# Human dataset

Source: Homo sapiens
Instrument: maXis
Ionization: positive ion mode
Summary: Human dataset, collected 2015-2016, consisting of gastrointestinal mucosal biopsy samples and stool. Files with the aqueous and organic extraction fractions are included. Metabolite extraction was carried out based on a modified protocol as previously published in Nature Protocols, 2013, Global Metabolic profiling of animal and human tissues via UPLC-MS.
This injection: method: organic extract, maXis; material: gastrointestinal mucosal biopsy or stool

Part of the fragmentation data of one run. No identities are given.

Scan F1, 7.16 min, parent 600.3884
   ProductMz      rel_int
=========================
    104.1041          168
    184.0683          999
    185.0724           43
    265.2486           47
    283.2532           48
    301.1333          137
    582.3762           50
    600.3890          138

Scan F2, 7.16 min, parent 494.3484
   ProductMz      rel_int
=========================
     58.9351          100
     98.9827           98
    104.1031          178
    104.1233          116
    124.9935          139
    142.0197          110
    150.9422          116
    155.0066          304
    156.9602           87
    157.0673           95
    166.0594           90
    169.8894          104
    173.0147          214
    184.0660          999
    185.0744          146
    195.2081          123
    204.9740          129
    215.9674          106
    216.0725           97
    245.1108           91
    247.0815          107
    293.0602          100
    298.9801           88
    323.2458           98
    324.3174          302
    332.1973           92
    346.1995          106
    355.2302          113
    355.3136          954
    356.3147          334
    363.0769           88
    368.7499           94
    426.2931           92
    441.7722           90
    447.2077          113
    492.7957           88

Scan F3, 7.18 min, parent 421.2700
   ProductMz      rel_int
=========================
     95.0832          127
     98.9815          198
    109.1033           87
    112.9992          686
    121.1094           82
    123.1186          137
    132.9922           76
    133.0642           73
    136.1189           79
    144.0347           75
    155.0088          999
    163.0146          160
    168.9873           99
    169.0251          710
    170.0329           88
    184.8686          104
    184.9822           74
    190.9970           80
    199.0931           80
    202.9414           82
    206.1225           74
    230.1490           74
    251.1212           74
    265.1012           90
    265.2559          117
    293.1344          131
    295.1891          104
    317.2043           81
    321.2056          126
    337.1388           75
    339.2191          271
    340.2241           92
    341.2154          108
    355.2151          100
    357.2273          127
    419.2775          161

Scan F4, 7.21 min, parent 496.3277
   ProductMz      rel_int
=========================
     95.0824           59
    104.1053           83
    109.0980          123
    124.9969          111
    135.1114           61
    136.9266           48
    155.0072           81
    160.9246           47
    165.9842           47
    184.0684          212
    299.2855           50
    307.1498           40
    321.2034           49
    321.3291           56
    322.3337           45
    324.3171          182
    325.3282           42
    339.2105           56
    342.3415           42
    355.3110          999
    356.3142          189
    357.3178           50
    447.2199           42
    496.3233           62

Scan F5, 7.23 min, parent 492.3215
   ProductMz      rel_int
=========================
    155.0031           82
    320.3157          999
    321.3198          237
    338.3246          421
    339.3293           78
    418.2836          134
    474.3084           85
    492.3197          189

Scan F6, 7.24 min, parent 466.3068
   ProductMz      rel_int
=========================
     98.9818           51
    155.0044           55
    169.0209           42
    198.0432           40
    294.3013          999
    295.3039          222
    309.1017           52
    312.3100          181
    313.3158           68
    392.2748          119
    409.1541          112
    466.3080          133

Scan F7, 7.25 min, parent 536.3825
   ProductMz      rel_int
=========================
    104.1013          487
    123.1129           43
    124.9934          102
    133.0940           45
    184.0641          999
    184.1069           48
    185.0688           41
    355.3061           40
    365.2124           46
    393.3166           79
    394.3213           51
    520.3497           63
    520.3817           78
    536.3829          186

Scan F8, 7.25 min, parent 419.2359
   ProductMz      rel_int
=========================
     71.0948          162
     93.0720          141
     98.9796          215
    107.0825          152
    112.9943          362
    125.9863          130
    135.1095          221
    136.9232          113
    145.1036          119
    153.1176          137
    155.0021          999
    158.0941          119
    163.0101          149
    166.0698          123
    169.0162          349
    175.0142          113
    179.1671          147
    185.0022          117
    196.0344          123
    198.9899          113
    213.1087          160
    217.0265          126
    225.1063          119
    261.9669          119
    265.2389          134
    283.2499          134
    295.1754          119
    321.1993          184
    322.2187          132
    335.1735          126
    336.1700          132
    339.2016          353
    340.2092          197
    371.2420          121
    373.2162          150
    403.0269          124

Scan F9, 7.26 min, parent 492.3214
   ProductMz      rel_int
=========================
     98.9796           53
    155.0027           65
    320.3155          999
    321.3184          206
    338.3239          316
    339.3276           68
    418.2858           80
    474.3095           45
    492.3189           85

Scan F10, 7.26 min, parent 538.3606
   ProductMz      rel_int
=========================
    104.1020          231
    124.9947           42
    184.0638          999
    185.0681           70
    536.3804           42
    538.3590          201

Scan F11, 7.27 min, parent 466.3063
   ProductMz      rel_int
=========================
     95.0769           62
     98.9782           52
     99.0930           42
    169.0164           59
    184.1039           42
    294.3008          999
    294.3578           52
    295.3044          243
    296.3075           83
    299.2505           40
    312.3095          224
    313.3114          159
    314.3186           50
    321.2202           44
    329.2822           42
    339.2575           45
    353.1146           47
    392.2763          136
    393.2828           55
    409.1608          111
    448.2950           57
    463.2746           41
    464.2925           53
    466.3065          158

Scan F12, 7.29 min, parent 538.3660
   ProductMz      rel_int
=========================
    104.1020          278
    105.1044           56
    124.9945           53
    184.0663          999
    185.0676           72
    520.3531           63
    536.3867           50
    538.3669          260

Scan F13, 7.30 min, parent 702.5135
   ProductMz      rel_int
=========================
     92.0135          101
    111.0692          106
    111.1111           89
    132.0629           87
    135.1106          139
    166.0874          150
    177.1099           87
    182.9882           87
    184.0662          748
    185.0701          171
    197.2152           95
    199.1151           89
    212.0702           89
    218.0957           98
    230.8738           91
    253.0623           93
    265.2425          125
    279.2553          125
    308.2817          210
    311.2455           98
    313.2635          306
    314.1201          106
    336.3238           92
    337.2125          150
    337.2663          102
    339.2758          999
    340.2793          248
    341.2765          121
    341.3050           93
    364.2486          202
    397.1660           96
    473.2870           95
    477.2433           91
    519.3376          140
    520.6658           95
    561.5034           96

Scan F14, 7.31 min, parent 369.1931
   ProductMz      rel_int
=========================
     91.0489           47
    105.0636           53
    107.0806          113
    117.0651           40
    119.0812          999
    120.0840           79
    133.0596          207
    135.0754           77

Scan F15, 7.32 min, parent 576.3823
   ProductMz      rel_int
=========================
    104.1034          133
    119.0796           53
    124.9950           44
    184.0664          999
    185.0691           63
    340.2151           41
    341.2939           50
    393.3221           80
    504.3151           44
    558.3685           96
    559.3719           50
    576.3822          276

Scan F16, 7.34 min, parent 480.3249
   ProductMz      rel_int
=========================
     95.0813           50
     98.9812           46
    104.1012           44
    155.0045           90
    169.0199           67
    213.0056           84
    308.3189          999
    309.3224          353
    310.2949           58
    310.3236           58
    326.3291          310
    327.3331           78
    328.3359           47
    339.2727          168
    341.2881           87
    406.2916           94
    462.3134           95
    477.2969           68
    480.3235          272

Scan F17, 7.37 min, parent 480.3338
   ProductMz      rel_int
=========================
     98.9824           58
    155.0052          100
    213.0185           43
    308.3242          999
    309.3283          408
    310.3270           82
    326.3328          285
    327.3343           78
    339.2854           85
    341.2963          175
    406.2989          121
    462.3262           59
    463.3266           48
    477.3081           49
    478.3123           42
    480.3328          170

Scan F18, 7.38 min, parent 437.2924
   ProductMz      rel_int
=========================
     94.9860           64
     97.9698           49
    112.1105           44
    112.9970          999
    113.9989           61
    133.0997           44
    139.0141           47
    140.0641           61
    152.9937           44
    155.0189           47
    160.1088           51
    161.0433           50
    161.1215           47
    167.0258           46
    169.0217          156
    173.1252           47
    181.0257           48
    184.0721          140
    185.0947           55
    188.0058           78
    188.9856           58
    192.0826           45
    206.9582           74
    225.0465           51
    234.1177           47
    241.9253           47
    247.1598           44
    266.2797           84
    297.1340           46
    309.1441           47
    327.2820           96
    331.2019           48
    341.2929           52
    389.7916           50
    408.1976           49
    435.3305           63

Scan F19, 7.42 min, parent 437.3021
   ProductMz      rel_int
=========================
     59.9940           58
     97.1001           47
     98.9847           91
    111.1216           56
    112.9991          999
    121.1028           49
    123.1148           50
    133.1048           54
    136.9341           49
    139.0192           57
    139.1599           54
    140.0682          140
    155.0113           99
    155.0393           54
    161.1525           54
    166.9906           51
    169.0266          738
    170.0312           58
    171.0270          118
    172.0893           51
    184.0714          107
    184.9848           69
    187.0326          135
    189.0023           66
    217.0964           50
    243.1281           51
    248.7862           47
    291.9851           47
    314.1739           61
    320.3380           65
    321.2217           67
    322.2464           51
    323.2619           52
    337.2029           73
    341.3025           80
    412.1833           49

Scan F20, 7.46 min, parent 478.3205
   ProductMz      rel_int
=========================
    112.9977           54
    155.0081           81
    308.3256          999
    309.3314          112
    326.3347          401
    327.3391           41
    365.3665           41
    406.3012           72
    462.3254           57
    463.3262           44

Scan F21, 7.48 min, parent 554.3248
   ProductMz      rel_int
=========================
     98.9799           69
    155.0043          192
    173.0150          112
    369.3229          999
    370.3250          269
    371.3289           52
    382.3166          121
    383.3203           48
    449.2832           51

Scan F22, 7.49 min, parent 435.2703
   ProductMz      rel_int
=========================
     94.9844           52
     95.0804           54
     98.9839           55
    112.9956          974
    123.1104           56
    124.9972           48
    136.9972           90
    139.0069           60
    140.0605           61
    149.1248           41
    169.0198          999
    170.0219           72
    171.0220           50
    213.1776           56
    321.1940           42
    433.2769          132

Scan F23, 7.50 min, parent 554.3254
   ProductMz      rel_int
=========================
     98.9804           73
    155.0045          195
    173.0143          125
    369.3226          999
    370.3255          255
    382.3172          123
    449.2848           46

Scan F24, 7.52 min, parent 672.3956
   ProductMz      rel_int
=========================
     62.9859          100
    129.0492           92
    146.9762          305
    155.0975          109
    184.0659          999
    184.1038           95
    188.0988          115
    223.0257           91
    225.2517           84
    255.2232           88
    285.9518          129
    291.2516           90
    292.8754           87
    297.9590           84
    307.3055           85
    323.1824           87
    331.2437          128
    338.4016           98
    353.6866           88
    361.9095           98
    376.2734           90
    414.2090           88
    442.1454           97
    467.3567          105
    489.3344          881
    490.3349          171
    491.3405          101
    491.3992           92
    491.8487           91
    505.2434          102
    537.2285           90
    611.3450           87
    613.3228          647
    614.3325          214
    615.3365           94
    672.3962          384

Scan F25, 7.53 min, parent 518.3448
   ProductMz      rel_int
=========================
     98.9815          129
    105.0679           94
    124.9977           56
    131.0769           55
    135.1099           86
    136.9233          118
    155.0040          152
    161.1287           60
    169.0265           63
    183.1244           57
    184.0680          140
    211.0544           58
    211.9563           66
    219.2057           61
    222.2119           58
    226.9332           57
    228.9319           71
    234.2111          120
    250.0349           58
    267.9266           67
    276.2609           72
    291.2845           64
    293.0002           65
    318.3150           55
    346.3364          999
    347.3371          147
    348.3461          123
    364.3447          622
    365.3514          184
    427.2919           55
    444.3100          182
    444.4041           58
    461.2195           56
    473.2323           86
    501.3374          114
    518.3477          181

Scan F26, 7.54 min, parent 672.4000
   ProductMz      rel_int
=========================
     56.0620          108
    105.0679          132
    109.0973          202
    124.0749          132
    124.9954          210
    146.9774          253
    155.0984          128
    184.0683          999
    185.0734          116
    186.0744          108
    191.0191          113
    206.9337          106
    247.9115          113
    255.2221          108
    256.2260          108
    267.1528          113
    287.9486          116
    308.8851          116
    345.1252          108
    350.1248          111
    355.0441          110
    357.1009          132
    368.7320          106
    377.1964          116
    396.3105          108
    441.2171          161
    445.2802          149
    475.2262          108
    489.3427          941
    490.3409          512
    491.3443          180
    613.3319          633
    614.3369          272
    628.4263          121
    638.2409          108
    672.4001          315

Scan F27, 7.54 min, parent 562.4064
   ProductMz      rel_int
=========================
    102.0659          121
    104.1037          498
    105.1066          185
    107.0803          118
    109.0975          114
    124.0749          118
    124.9962          109
    149.1058          121
    166.0610           94
    168.0947          131
    173.0730           98
    181.0991          108
    184.0701          999
    185.0711          200
    202.9838           96
    229.0793          116
    245.9468          119
    247.9209          123
    250.9567           96
    265.1649          109
    278.9903           99
    286.9751           98
    297.0083           99
    312.3217          113
    328.1640           99
    339.2094          198
    353.0319           96
    363.1462          101
    382.9277           99
    387.3031          130
    412.6606           99
    419.5085          116
    464.3306          103
    478.3157          108
    504.3165          151
    562.4065          552

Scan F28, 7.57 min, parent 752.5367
   ProductMz      rel_int
=========================
     90.0025          105
     95.0821          104
    113.0696          122
    117.0726          118
    119.0816          184
    121.0979          113
    129.0506          127
    149.1338          111
    169.0219          182
    179.1841          107
    184.0674          718
    185.0746          289
    200.1538          104
    202.9872          119
    203.1723          138
    219.2034          113
    224.1011          111
    231.1616          114
    265.9823          110
    269.2186          136
    283.0396          114
    287.2274          207
    287.9499          107
    294.3054          275
    307.2910          189
    341.2889          186
    361.2620          999
    362.2693          240
    363.2716          216
    392.2876          300
    438.2386          110
    493.2614          145
    513.2485          110
    556.9186          113
    612.5266          144
    613.5305          190

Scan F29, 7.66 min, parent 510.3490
   ProductMz      rel_int
=========================
    155.0070           74
    169.0234          139
    338.3361          186
    339.3408           64
    341.3001          144
    369.3320          999
    370.3348          247
    371.3384           49
    449.2952           40

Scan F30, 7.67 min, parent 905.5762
   ProductMz      rel_int
=========================
    112.9979          135
    169.0238          988
    170.0291           62
    187.0340           94
    341.3012          999
    342.3042          202
    435.2816          354
    436.2828          108

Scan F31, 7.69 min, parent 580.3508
   ProductMz      rel_int
=========================
     98.9821           99
    155.0079          198
    173.0181          161
    260.0468           45
    303.2995           47
    321.3100          103
    395.3450          999
    396.3488          250
    408.3382          117
    409.3438           43

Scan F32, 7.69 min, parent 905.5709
   ProductMz      rel_int
=========================
    112.9971          113
    169.0231          999
    170.0265           59
    184.0707          123
    187.0327          105
    341.2991          841
    342.3015          260
    435.2784          310
    436.2805           93

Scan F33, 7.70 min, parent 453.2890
   ProductMz      rel_int
=========================
    112.9979          670
    169.0229          978
    170.0262           51
    187.0334          112
    341.2993          999
    342.3020          242

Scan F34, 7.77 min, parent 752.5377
   ProductMz      rel_int
=========================
     45.9523           95
    105.0667          131
    112.9977           86
    113.1330           90
    119.1000           99
    137.1261          101
    146.9772          112
    147.1136          125
    184.0673          521
    187.1112           87
    203.1750          154
    204.1784          126
    269.2227          170
    287.2311          107
    294.3055          169
    307.2879          120
    308.2907          101
    330.2758          110
    341.2962          199
    351.2442          113
    361.2611          999
    361.3614           98
    362.2688          254
    390.2668           86
    392.2858          328
    392.3446           96
    393.2788          124
    418.2932           88
    454.3927          118
    475.2654          119
    587.2968           86
    611.5248          198
    613.5344          305
    614.5375          229
    683.3235          100
    750.5209          111

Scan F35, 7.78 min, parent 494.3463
   ProductMz      rel_int
=========================
     98.9819           96
    118.9156           94
    124.9358           83
    128.9738           98
    157.0068          102
    168.9532           96
    169.0243           88
    183.0572           85
    183.9435           83
    184.0699          569
    186.9807           83
    188.9401          107
    217.0749           95
    228.0911          104
    277.2043           99
    282.8721           94
    301.8831           88
    307.0127          113
    320.3192          114
    321.1080          110
    322.3363          999
    322.3954          148
    323.3421          466
    337.2032          101
    340.3495          410
    360.1797           94
    400.9509           86
    419.2898          108
    420.3195          217
    422.3276           85
    446.2854           95
    453.2029           83
    465.2236          143
    476.3287          260
    491.3147          128
    494.3433          203

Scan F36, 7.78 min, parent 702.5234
   ProductMz      rel_int
=========================
     97.0973           56
     98.9812           93
    102.0642           53
    107.0826           51
    109.0979           47
    111.1187           49
    112.1183           52
    121.0982           73
    136.0737           53
    149.1328           56
    155.0065          101
    165.1625           50
    179.1707           60
    184.0163           46
    184.0679          999
    185.0753           72
    210.1117           47
    221.2221           48
    266.2736           87
    279.1404           57
    279.2619           87
    285.9497           47
    313.2640          203
    314.2733           98
    337.2705           60
    339.2793          685
    340.2830          278
    359.1167           52
    364.2486          180
    372.9934           47
    520.4314           52
    561.5133          123
    563.5084           76
    564.5290           59
    593.7695           50
    699.4628           56

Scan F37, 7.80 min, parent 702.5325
   ProductMz      rel_int
=========================
    111.1133           91
    124.9974           42
    125.1027           40
    135.1141           68
    137.0976           42
    161.1313           53
    184.0697          999
    185.0699           46
    234.0556           40
    266.2819           85
    268.2853           46
    278.8784           44
    279.2596           98
    280.2571           85
    282.2791           43
    308.2844           46
    311.2470           44
    313.2691           94
    314.2679           49
    323.2972           43
    337.2627           89
    339.2824          530
    340.2884          240
    341.2883           74
    364.2504           98
    365.2544           44
    379.9832           51
    438.2914           52
    473.1515           42
    482.8644           43
    493.9211           49
    519.3525          140
    531.2912           53
    561.5192          113
    563.5335          102
    643.3538           57

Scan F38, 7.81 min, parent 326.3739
   ProductMz      rel_int
=========================
     82.9133           15
    116.9743           26
    117.9049           19
    117.9675           16
    131.1540           14
    133.1030           14
    151.1515           14
    168.8715           14
    172.8624           14
    174.8938           19
    184.2009           46
    184.9798           18
    185.2059           31
    186.1035           15
    186.2180          200
    187.2201           52
    192.0179           16
    201.0347           17
    205.1691           16
    210.9652           20
    211.0432           17
    220.8603           30
    220.8898           18
    226.0632           14
    236.8770           14
    239.8785           15
    240.2666           16
    241.0251           14
    242.9887           22
    246.2219           17
    257.1545           15
    261.9388           16
    269.2240           17
    295.1078           19
    323.1221           18
    326.3726          999

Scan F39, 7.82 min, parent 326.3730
   ProductMz      rel_int
=========================
     70.9849           14
     95.0821           14
     96.0790           15
    104.1037           14
    117.9587           13
    121.0617           14
    121.1011           15
    124.8861           14
    139.1181           12
    146.0724           16
    152.1451           13
    154.9407           12
    160.1249           14
    160.9928           13
    162.2017           12
    163.8209           12
    169.1969           16
    177.9271           17
    184.0684           15
    184.2045           16
    186.2182          300
    187.2219           47
    188.2244           13
    188.9450           13
    192.8697           14
    194.8624           15
    228.9682           12
    248.8862           13
    251.9090           14
    253.0460           14
    285.2711           12
    310.3482           12
    312.9939           14
    326.3727          999

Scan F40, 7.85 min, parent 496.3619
   ProductMz      rel_int
=========================
     97.0993          147
     98.9805          999
    104.1027          303
    113.1260          170
    123.0364          100
    124.0091          300
    124.9354           86
    125.1332           94
    127.1429           93
    129.0637           80
    137.1281           82
    142.0252          252
    155.0057          414
    155.1764           82
    160.9915           85
    169.1906          135
    173.0144          678
    177.0797          101
    183.2040          132
    184.0666          570
    197.2262           91
    201.9570          102
    229.0972           93
    295.1510           89
    315.9114           83
    322.3357          199
    322.9526           82
    323.3457           82
    337.1365           98
    341.1595           83
    355.3461          612
    356.3481          145
    453.3183          371
    454.3230          140
    476.3316           83
    491.2576           82
